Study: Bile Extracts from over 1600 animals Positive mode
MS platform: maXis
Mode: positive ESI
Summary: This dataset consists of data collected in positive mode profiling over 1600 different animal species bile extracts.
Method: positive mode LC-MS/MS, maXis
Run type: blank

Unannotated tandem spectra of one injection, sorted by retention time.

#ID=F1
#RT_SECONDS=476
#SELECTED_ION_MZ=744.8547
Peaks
184.0686 / 100.0
200.9509 / 46.4
158.9645 / 11.9
336.9015 / 11.7
185.0728 / 7.0
268.9382 / 6.2
472.8322 / 6.2
126.1295 / 5.0
184.0249 / 4.9
472.9053 / 4.9
269.8554 / 4.8
264.2763 / 4.4
175.0314 / 4.3
614.8244 / 4.3
287.0972 / 4.2

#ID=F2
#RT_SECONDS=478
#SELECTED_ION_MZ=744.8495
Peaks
184.0733 / 100.0
200.9494 / 44.0
336.9257 / 11.5
226.9514 / 7.6
158.9689 / 7.2
270.0007 / 5.4
185.0740 / 5.2
200.9157 / 5.1
268.8693 / 4.4
161.0342 / 3.7
232.9152 / 3.1

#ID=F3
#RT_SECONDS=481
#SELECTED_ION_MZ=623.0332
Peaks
623.0356 / 100.0
540.0051 / 72.9
477.9882 / 31.3
475.9885 / 22.9
558.0179 / 17.6
455.9801 / 16.5
331.9479 / 15.5
393.9659 / 14.7
541.0133 / 13.8
539.9274 / 13.3
413.9749 / 12.6
415.9716 / 12.3
329.9577 / 12.0
351.9536 / 11.7
353.9549 / 7.6
285.9483 / 7.4
478.9904 / 6.6
478.9663 / 6.5

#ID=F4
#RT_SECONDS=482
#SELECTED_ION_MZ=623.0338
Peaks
540.0065 / 100.0
477.9936 / 60.9
393.9754 / 40.9
455.9872 / 37.2
558.0199 / 30.9
476.0025 / 27.9
351.9610 / 20.0
415.9694 / 17.3
475.9753 / 17.0
331.9532 / 16.0
413.9754 / 15.8
269.9323 / 13.6
541.0040 / 13.1
478.9859 / 12.0
457.9889 / 11.7
289.9426 / 10.9
395.9745 / 7.0
226.9485 / 6.7

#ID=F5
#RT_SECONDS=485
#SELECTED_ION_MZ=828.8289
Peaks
184.0724 / 100.0
226.9500 / 26.3
216.9332 / 17.5
352.9096 / 15.1
185.0738 / 12.7
420.9049 / 10.1
158.9627 / 10.0
336.9277 / 9.1
135.0025 / 7.6
420.8509 / 7.4
200.9553 / 7.3
362.9317 / 7.3
451.2533 / 7.3
208.0555 / 6.8
284.9198 / 6.6
246.1148 / 6.5
610.7759 / 6.2
354.8842 / 6.1

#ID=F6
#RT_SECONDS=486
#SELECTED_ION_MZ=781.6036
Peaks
184.0708 / 100.0
146.9810 / 12.4
200.9535 / 10.9
599.5061 / 7.6
226.9437 / 6.8
185.0775 / 5.9
216.9342 / 5.7
598.5320 / 5.4
723.5117 / 5.4
467.2666 / 5.0
723.4531 / 5.0
600.5127 / 4.9
656.3961 / 4.4
723.5748 / 4.0
724.3628 / 3.7
496.3028 / 3.6
232.2013 / 3.5
374.9755 / 3.3

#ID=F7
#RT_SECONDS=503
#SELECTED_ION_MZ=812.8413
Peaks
184.0711 / 100.0
200.9548 / 32.1
336.9313 / 16.9
226.9492 / 12.5
185.0784 / 10.9
207.9961 / 10.2
158.9697 / 6.4
404.8929 / 6.4
338.8568 / 5.4
320.8623 / 5.1
720.7826 / 5.0
336.8541 / 4.8
216.9059 / 4.5
626.5911 / 4.4
419.3187 / 4.3
216.9291 / 4.2
378.9261 / 4.1
352.9278 / 4.0

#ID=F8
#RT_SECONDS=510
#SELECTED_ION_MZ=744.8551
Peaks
184.0708 / 100.0
200.9536 / 85.3
404.9117 / 18.1
472.8996 / 11.1
336.9282 / 11.0
226.9496 / 9.5
158.9575 / 9.0
742.6898 / 8.2
216.9239 / 7.7
123.1196 / 6.0
349.2339 / 5.8
404.8461 / 5.6
337.9304 / 5.5
184.0167 / 5.3
294.8574 / 5.3
742.5231 / 5.2
242.9506 / 5.0
588.8230 / 5.0

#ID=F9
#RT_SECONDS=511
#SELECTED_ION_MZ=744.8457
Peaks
184.0753 / 100.0
200.9496 / 93.9
336.9311 / 36.4
226.9484 / 27.1
270.9749 / 7.4
200.8836 / 6.4
404.8997 / 6.2
158.9680 / 5.7
275.1304 / 5.6
564.7053 / 5.5
378.9048 / 4.9
336.8514 / 4.8
216.9360 / 4.7
529.7944 / 4.6
201.9609 / 4.3
353.7904 / 4.3
742.7064 / 4.2
623.4178 / 4.1

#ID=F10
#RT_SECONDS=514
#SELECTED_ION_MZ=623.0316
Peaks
623.0361 / 100.0
539.9995 / 87.0
558.0239 / 33.9
477.9910 / 31.6
455.9868 / 28.4
475.9892 / 24.9
393.9625 / 14.9
216.9233 / 14.3
200.9511 / 13.2
541.0011 / 12.5
158.9691 / 10.2
289.9420 / 9.0
413.9797 / 8.6
415.9617 / 8.0
269.9307 / 7.9
292.9248 / 7.1
291.9341 / 6.5
204.9683 / 6.0

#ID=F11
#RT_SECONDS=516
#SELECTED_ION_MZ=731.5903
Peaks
184.0727 / 100.0
226.9529 / 33.1
200.9500 / 18.3
184.8898 / 10.8
729.6069 / 10.4
181.0818 / 7.4
216.9187 / 6.4
158.9672 / 5.7
472.9083 / 5.7
595.3955 / 5.6
243.9393 / 5.3
252.8800 / 5.0
226.8981 / 4.8
386.8443 / 4.8
226.9217 / 4.7
321.8618 / 4.7

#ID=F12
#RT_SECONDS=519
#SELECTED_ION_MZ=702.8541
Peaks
226.9501 / 100.0
184.0738 / 39.0
362.8508 / 19.6
362.9186 / 16.5
200.9557 / 13.1
700.6223 / 12.8
699.5925 / 12.4
158.9636 / 12.2
294.8562 / 12.1
216.9251 / 7.9
699.6340 / 7.7
641.4815 / 7.4
191.9253 / 7.3
364.8594 / 7.3
360.8471 / 6.4
326.8958 / 6.2
227.9572 / 6.0
264.2684 / 5.9
